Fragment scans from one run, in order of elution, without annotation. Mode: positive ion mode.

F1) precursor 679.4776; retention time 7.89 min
216.1536 11
224.1063 10
378.3771 9
386.2269 10
406.3946 12
423.3158 10
443.2854 9
465.3110 10
517.2919 11
523.4034 9
637.1480 9
676.4690 10
677.5439 10
679.4767 100

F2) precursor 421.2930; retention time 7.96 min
109.1241 15
123.0901 16
153.0674 100
154.0721 15
171.0775 22
171.1488 22
227.1499 16
251.1600 16
309.1598 48
327.1811 16
361.2587 19
401.3504 15
419.3103 27
421.2922 43

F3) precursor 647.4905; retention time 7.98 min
129.9867 6
327.2440 15
343.2246 100
344.2256 27
345.2599 6
349.2348 9
358.2664 6
361.2329 16
362.2389 8
387.1898 6
421.2924 9
458.1639 6
645.4924 6
647.4945 6

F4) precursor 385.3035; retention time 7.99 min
105.0785 40
122.1169 25
135.1291 25
137.1472 27
149.1546 25
155.0533 33
163.1295 25
170.1694 26
177.1384 24
237.1177 27
269.1896 27
325.2240 25
343.2201 100
361.2358 40

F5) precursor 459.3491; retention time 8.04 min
123.0557 11
161.0715 11
205.0964 12
220.2080 12
249.1969 10
305.2950 11
327.2531 10
349.2372 19
350.2317 10
370.2745 11
405.2677 13
412.6541 10
457.3884 84
459.3481 100

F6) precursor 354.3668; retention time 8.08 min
95.0944 100
97.1186 42
107.1000 45
109.1087 77
135.1267 42
135.1452 62
141.1362 41
142.1335 53
143.0415 48
153.0325 41
162.1519 41
177.1834 45
195.1934 41
235.1174 43

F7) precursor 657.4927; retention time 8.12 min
163.1258 10
267.1447 100
268.1511 10
323.2130 89
324.2159 20
325.2177 10
415.2107 30
416.2031 13
433.2245 44
434.2226 12
471.2800 25
472.2810 14
527.3473 45
528.3540 10

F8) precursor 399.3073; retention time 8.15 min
111.0498 11
125.0709 10
135.0541 11
136.1270 11
141.1126 11
149.1399 11
153.0664 100
154.0725 19
155.0923 11
157.0773 12
171.0827 19
268.1325 11
273.1619 11
349.2961 11

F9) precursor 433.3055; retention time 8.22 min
113.0088 53
133.1120 48
205.1819 51
213.1818 49
235.1523 48
271.1853 50
326.9794 57
341.1930 50
367.2395 56
373.3026 49
373.3334 48
431.3042 100
431.3718 62
433.3074 81

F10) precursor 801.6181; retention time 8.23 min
269.1536 16
323.1753 16
335.2430 18
376.3663 20
391.3367 16
401.3463 16
403.3134 22
403.3486 26
404.3145 30
421.2929 100
422.2904 25
423.2841 16
553.4073 18
708.1628 17

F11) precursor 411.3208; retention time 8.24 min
113.0079 100
119.1003 26
121.1148 30
149.1302 40
169.0366 27
214.1886 33
215.1072 27
240.0785 25
241.1159 25
242.1958 28
299.7902 27
313.2408 27
315.1390 24
329.1606 30

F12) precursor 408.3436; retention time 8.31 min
107.0958 38
108.0508 62
113.0074 92
121.1172 33
134.1059 33
136.0844 54
149.1156 53
150.1057 67
177.1833 35
178.1329 72
222.1343 56
235.1387 34
250.2009 100
282.1502 40

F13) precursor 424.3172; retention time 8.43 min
123.0490 61
123.1307 43
167.1224 77
176.1176 100
188.1336 42
194.1323 64
197.1197 42
219.1546 49
286.3550 47
292.1449 45
295.2232 64
313.2354 92
319.1444 44
371.3092 47

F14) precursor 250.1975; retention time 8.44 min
112.9855 46
136.9398 100
145.1009 41
165.0849 32
171.0429 31
181.0674 37
186.1106 41
193.0385 10
198.0934 33
204.1880 6
221.0416 42
227.1138 37
240.1987 33
242.1369 44

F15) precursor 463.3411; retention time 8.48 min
109.0762 16
191.1221 28
211.1118 15
221.1393 15
232.1497 20
270.1766 14
305.0411 13
352.2413 19
403.2865 17
412.3329 16
443.3805 21
461.3302 18
461.3878 39
463.3428 100

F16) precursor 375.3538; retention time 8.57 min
98.0427 48
98.9910 100
107.0567 54
107.0846 55
149.1059 39
155.0222 74
175.0147 46
178.1118 84
215.0253 39
234.1508 44
323.2110 42
331.2873 65
344.3806 42
375.3524 75

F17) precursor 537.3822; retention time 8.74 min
191.1956 25
193.0662 28
195.0796 30
202.1385 33
211.0789 30
213.0882 47
237.1574 31
267.1489 33
277.1494 25
421.2908 35
447.3721 28
477.3629 27
535.3640 97
537.3761 100

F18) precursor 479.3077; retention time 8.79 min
109.1118 29
131.1033 25
137.0632 26
139.0465 24
173.1370 29
185.1370 28
233.1741 25
251.1424 25
349.2922 27
461.4116 26
477.3585 25
477.3719 42
477.4714 25
479.3030 100

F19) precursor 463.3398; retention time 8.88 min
111.0852 6
141.0629 7
207.0822 8
229.1190 5
235.1476 6
319.2510 6
335.2125 8
351.2069 32
352.2089 7
353.2204 6
407.2773 7
418.4154 5
461.4047 7
463.3406 100

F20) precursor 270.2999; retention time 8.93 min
51.0049 46
123.1266 33
124.0978 34
129.0307 49
133.1073 42
135.0919 46
137.0727 48
156.0934 37
171.1209 47
185.1288 45
196.2236 45
214.1360 40
219.0220 55
270.2996 100

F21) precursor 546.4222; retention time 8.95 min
161.0688 11
165.0663 9
183.0793 16
201.0910 12
207.0808 11
225.0961 29
281.1617 11
437.2546 12
481.2890 9
489.3563 15
543.4615 9
543.4935 23
544.4034 22
546.4194 100

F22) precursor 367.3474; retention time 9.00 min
111.0809 63
141.1480 68
142.0931 68
153.1136 68
179.1555 91
180.0883 82
200.1578 83
201.1418 100
220.1074 65
235.1966 63
263.1461 71
333.2937 77
348.3665 69
365.2243 71

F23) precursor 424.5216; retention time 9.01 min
96.0934 9
112.9961 8
138.1466 8
165.0695 8
169.0365 9
179.1253 10
182.1778 10
183.1436 8
228.2827 12
270.3336 8
291.2495 9
295.1896 10
381.2862 9
424.5219 100

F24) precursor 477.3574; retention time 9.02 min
153.0653 38
154.0681 8
171.0766 8
179.0845 7
192.9776 6
253.0878 16
320.2547 6
336.1816 6
365.2216 79
367.2340 6
418.3395 6
475.3651 10
475.4529 6
477.3547 100

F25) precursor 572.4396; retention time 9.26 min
185.1385 16
202.1470 18
230.1403 15
248.1571 100
249.1569 39
266.1700 51
267.1735 19
348.1837 15
400.2942 26
401.2946 13
460.3193 63
461.3260 22
512.4304 57
513.4321 19

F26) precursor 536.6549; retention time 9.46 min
177.0751 22
213.2235 21
215.0790 21
233.0661 22
256.2936 34
284.3275 100
312.6663 23
406.3031 22
421.4107 22
492.6006 29
497.3359 26
507.3828 22
520.6339 28
534.4654 28

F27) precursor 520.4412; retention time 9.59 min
190.1422 18
191.1263 17
209.1401 8
232.1578 22
233.2118 8
237.1379 6
250.1706 100
251.1745 14
278.1689 27
296.1836 13
297.1870 12
408.3169 14
409.3293 7
518.5195 9

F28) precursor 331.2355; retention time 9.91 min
119.0966 93
123.1248 79
129.9989 98
131.8756 84
139.1250 84
151.1288 65
153.0656 100
189.8978 84
241.1309 91
243.1597 98
278.1091 86
315.2348 91
329.2175 88
329.2912 30

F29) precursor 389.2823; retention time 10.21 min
109.0924 35
121.0762 37
151.1621 36
185.0025 39
215.0736 38
216.1228 35
233.0696 37
247.1232 35
263.2198 34
295.2819 35
303.2672 53
373.2064 35
387.2552 52
387.2812 100

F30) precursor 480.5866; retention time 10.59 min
110.1117 4
140.9731 5
195.1486 5
243.1598 5
254.1795 4
254.2969 10
297.1145 4
345.2799 5
410.2995 4
423.2987 4
436.5178 5
449.2710 7
478.3284 5
480.5876 100

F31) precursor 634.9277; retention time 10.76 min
155.1150 5
191.1898 5
226.9681 100
249.1242 5
362.9556 7
365.0756 5
375.2791 6
398.1659 5
431.2394 6
451.3378 5
522.4011 5
601.4326 5
631.6010 11
632.4769 8

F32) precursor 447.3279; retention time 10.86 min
95.0949 13
121.0960 12
203.1310 12
233.1225 12
259.0515 12
341.2219 12
353.2612 12
373.3597 13
403.7498 16
419.3193 13
445.3056 16
445.3646 18
445.3958 43
447.3293 100

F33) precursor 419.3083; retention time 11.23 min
110.0741 19
155.0208 18
177.2175 18
200.2195 18
219.1161 20
265.1646 18
331.3214 30
349.2286 24
359.2762 23
416.4523 29
417.2814 40
417.3158 53
417.4530 33
419.3032 100

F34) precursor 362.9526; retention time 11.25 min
109.0677 10
123.0547 16
158.9749 58
164.0862 10
219.1249 10
226.9678 34
233.1282 11
235.1062 10
305.1519 10
305.1902 13
319.2430 16
361.1877 13
361.2556 44
361.2958 100

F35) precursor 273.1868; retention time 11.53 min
95.0930 47
119.0957 100
125.1086 75
128.0669 55
132.0506 18
174.1334 85
176.1591 87
195.2292 56
212.0379 51
214.2435 9
222.9185 67
254.2079 75
271.1684 87

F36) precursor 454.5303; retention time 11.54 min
151.0442 11
173.1472 11
214.2654 10
226.2659 17
230.2660 35
240.2828 15
254.2999 50
258.3047 14
319.1404 13
436.5158 17
451.2825 17
452.2665 15
452.2975 30
454.5288 100

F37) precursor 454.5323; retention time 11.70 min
198.2367 3
212.2503 3
226.2698 21
227.2710 5
230.2628 8
240.2877 3
254.3003 18
255.3056 6
258.2976 6
283.3378 3
436.5179 10
437.5238 3
438.5248 2
454.5330 100

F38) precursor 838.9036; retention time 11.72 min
158.9730 15
210.1754 10
226.9666 40
257.1583 11
362.9549 51
363.9496 11
426.2604 11
430.9482 100
431.9603 13
432.9419 11
454.5444 15
455.5379 11
498.9337 29
566.9413 14

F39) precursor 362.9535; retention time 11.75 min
123.0466 20
158.9753 80
181.0001 18
191.1237 17
193.0970 28
226.9650 33
271.1750 15
295.1387 25
301.2561 15
303.1731 24
360.2601 23
361.1945 28
361.2532 55
361.2950 100

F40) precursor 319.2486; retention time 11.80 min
133.9720 47
172.1351 49
187.1424 84
191.0797 82
193.0935 91
202.1647 67
207.1506 87
228.1555 78
228.8531 82
231.1235 100
231.1508 82
261.1637 89
263.1715 51
291.1333 100

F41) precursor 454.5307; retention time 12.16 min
125.0703 23
145.8568 21
196.1091 23
223.1030 23
226.2745 64
254.3065 44
255.3140 23
303.0909 23
385.2361 23
426.2379 21
436.2324 22
436.5173 48
452.5280 45
454.5368 100

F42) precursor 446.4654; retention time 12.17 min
107.9763 40
158.9796 62
160.1250 43
188.9988 70
208.0800 42
226.9758 40
233.1376 100
241.0633 40
289.1646 57
345.2151 43
389.2300 59
428.3321 43
429.3008 79
446.4695 44

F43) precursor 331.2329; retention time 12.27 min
119.0913 10
123.0841 7
157.1118 10
177.0928 8
192.0769 7
201.1414 9
215.1095 7
237.1692 6
255.9912 7
271.7159 10
274.0504 8
288.0072 7
329.2247 6
331.2341 100

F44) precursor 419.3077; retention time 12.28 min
99.0918 15
115.0725 15
133.1140 16
195.1011 15
205.1842 15
292.1465 14
332.2618 16
355.1714 14
401.3372 18
417.2142 15
417.2907 16
417.3289 29
417.4142 24
419.3044 100

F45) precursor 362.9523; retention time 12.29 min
90.9821 30
135.1310 15
158.9761 92
159.9740 21
226.9681 23
275.1785 17
277.1566 15
304.2152 19
305.1973 19
361.1782 27
361.2167 30
361.2583 37
361.2971 100
361.3992 15

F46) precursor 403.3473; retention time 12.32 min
123.0907 54
140.0549 59
145.0334 62
191.1153 64
255.1829 57
275.1389 100
307.1716 62
313.1907 68
331.2335 92
344.2838 60
347.2188 82
401.1498 68
401.2864 86
401.3324 100

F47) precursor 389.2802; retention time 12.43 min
109.0738 9
213.1231 8
219.1423 9
237.1524 9
252.1522 8
273.1713 9
287.2071 8
303.1763 12
305.1816 10
341.2156 9
385.3617 9
387.2039 15
387.2650 24
389.2793 100

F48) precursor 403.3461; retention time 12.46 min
125.0684 53
188.9230 43
207.1447 46
249.1993 53
255.1765 47
317.2263 52
331.2385 68
344.2172 49
347.2134 53
347.2620 47
356.3427 48
387.2473 47
401.3299 76
403.3504 100

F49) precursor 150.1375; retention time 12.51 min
94.0727 41
105.0741 37
107.9355 9
119.0684 35
120.0853 77
133.0874 83
134.0858 36
134.1056 75
135.1135 100

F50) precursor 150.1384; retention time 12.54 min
104.8457 34
119.0706 46
120.0852 41
121.0849 26
122.0989 18
133.0841 100
134.1067 46
135.0754 6
135.1131 100
136.1161 53
140.0737 17
148.1058 15

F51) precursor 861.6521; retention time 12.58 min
122.0989 28
226.9650 50
257.0942 25
379.3018 28
387.2394 24
451.2807 29
463.3151 26
522.6339 56
523.6454 49
533.2978 29
704.0035 26
753.1076 24
859.6879 42
861.6417 100

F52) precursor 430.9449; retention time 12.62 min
90.9812 32
123.0509 16
158.9753 100
159.9840 19
192.1982 15
204.1561 15
226.9674 32
233.1248 19
243.0756 15
265.1674 17
317.0632 15
413.3040 15
429.2412 15
429.3240 15

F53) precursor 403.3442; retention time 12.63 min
125.1418 44
158.9760 47
161.1518 42
180.9999 43
193.1293 38
281.1906 41
315.2052 46
317.1873 78
337.1779 53
345.2569 61
346.2388 39
376.3188 40
386.2608 41
403.3428 100

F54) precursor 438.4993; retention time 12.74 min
137.0699 14
147.0539 12
167.1162 12
175.0379 11
181.0940 12
186.1962 26
195.1177 12
219.1540 13
243.2680 11
325.1777 15
371.1962 13
429.1703 11
436.2960 17
438.4977 100

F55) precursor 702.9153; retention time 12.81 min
117.0990 5
157.1143 6
185.1338 6
226.9668 100
227.9706 11
294.9566 13
295.9623 6
336.0640 5
362.9543 16
380.7723 5
401.2852 6
430.9466 9
566.9325 7
642.6946 5

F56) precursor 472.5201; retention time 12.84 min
116.0582 25
118.0552 14
172.1287 33
263.1874 11
266.2998 12
269.0893 17
275.1817 10
402.0232 11
412.9762 11
413.2901 12
429.3164 15
457.3873 10
470.2990 11
472.5188 100

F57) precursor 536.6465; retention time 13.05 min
163.1627 16
195.1566 15
254.2965 22
256.2846 82
282.3294 56
284.3122 28
363.8172 20
492.5847 15
495.2930 19
496.3023 29
533.4199 17
533.8954 15
534.3882 24
536.6483 100

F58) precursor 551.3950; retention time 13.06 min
124.0531 24
167.1161 23
179.0902 23
216.9378 33
254.3006 35
282.3333 47
308.1525 29
318.2693 22
508.5804 98
509.5823 36
520.6092 23
549.2882 34
549.4063 37
551.3972 100

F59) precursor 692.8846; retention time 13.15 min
185.1259 60
216.9355 43
226.9670 69
294.9604 60
352.9226 57
362.9543 55
420.9156 100
422.9089 69
430.9402 45
488.9096 33
498.9465 23
515.5711 23
541.2377 19
690.8143 22

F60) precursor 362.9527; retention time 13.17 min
90.9840 47
99.0481 13
104.9802 14
158.9735 100
159.9758 11
178.1326 12
205.1356 14
226.9664 34
261.1698 12
300.2408 15
321.1699 13
342.9294 12
360.3065 12
361.2278 34

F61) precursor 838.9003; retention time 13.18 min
158.9743 16
226.9670 67
228.9707 5
294.9586 18
362.9514 73
430.9457 100
431.9518 10
432.9509 6
498.9371 24
499.9360 6
566.9294 19
567.9324 6
634.9164 9
835.5663 5

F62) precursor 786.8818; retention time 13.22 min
106.9637 31
158.9785 32
226.9658 92
227.0021 35
242.9444 100
277.1992 42
279.1700 62
282.9288 36
345.2888 32
362.9482 57
448.4196 31
505.3179 34
649.2561 35
730.5587 33

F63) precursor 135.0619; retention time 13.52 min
97.9951 29
105.0536 48
116.9375 28
120.0924 100
122.0878 46
132.0893 45

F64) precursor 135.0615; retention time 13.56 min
46.0750 17
98.9867 18
106.0700 33
116.9375 34
120.0866 24
121.0974 100
128.9670 23

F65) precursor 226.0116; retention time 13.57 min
84.9460 28
97.9832 23
100.9370 22
117.9686 22
120.9611 22
135.9512 28
138.9720 100
143.9207 24
161.9967 24
162.9227 29
166.9748 23
183.0219 22
192.8885 32
192.9577 23

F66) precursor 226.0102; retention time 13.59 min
101.9695 33
115.9688 36
118.9506 61
120.0532 31
120.9616 100
128.9673 32
130.9056 38
135.9535 35
138.9726 50
156.9895 44
158.9859 39
171.0631 36
184.9794 69
192.9632 33

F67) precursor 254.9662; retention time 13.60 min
121.9757 32
131.0915 36
132.9646 34
165.9165 52
166.9694 37
168.9376 38
168.9971 46
178.9357 37
183.9224 100
198.9507 43
203.9598 36
226.0374 33
234.9517 41
234.9731 90

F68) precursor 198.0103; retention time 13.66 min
96.9477 35
116.9848 29
120.9609 69
122.9549 38
135.9651 37
138.9653 94
139.9571 35
140.9707 100
148.9568 34
156.9715 55
157.1017 37
158.9793 45
166.9694 31
196.1198 29

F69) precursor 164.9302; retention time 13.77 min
92.9466 22
106.0721 41
109.1070 50
115.9495 30
115.9666 47
120.0772 33
125.9982 34
127.0236 38
134.9481 100
138.0737 38
139.0132 26
159.9386 5
159.9587 34

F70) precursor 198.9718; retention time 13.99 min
87.9439 21
113.9414 21
116.9832 52
137.0698 18
138.9718 27
139.9758 22
141.9764 20
155.0849 23
156.9738 100
158.0210 23
158.9836 30
174.9842 39
175.9831 28
176.9904 36

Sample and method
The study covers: Acropora, Porites
Acquired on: maXis
Method: maXis qTOF positive mode
Transect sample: C
Setting: Vostok island
Material: coral or algae tissue disc
Extract: 70% methanol
Study: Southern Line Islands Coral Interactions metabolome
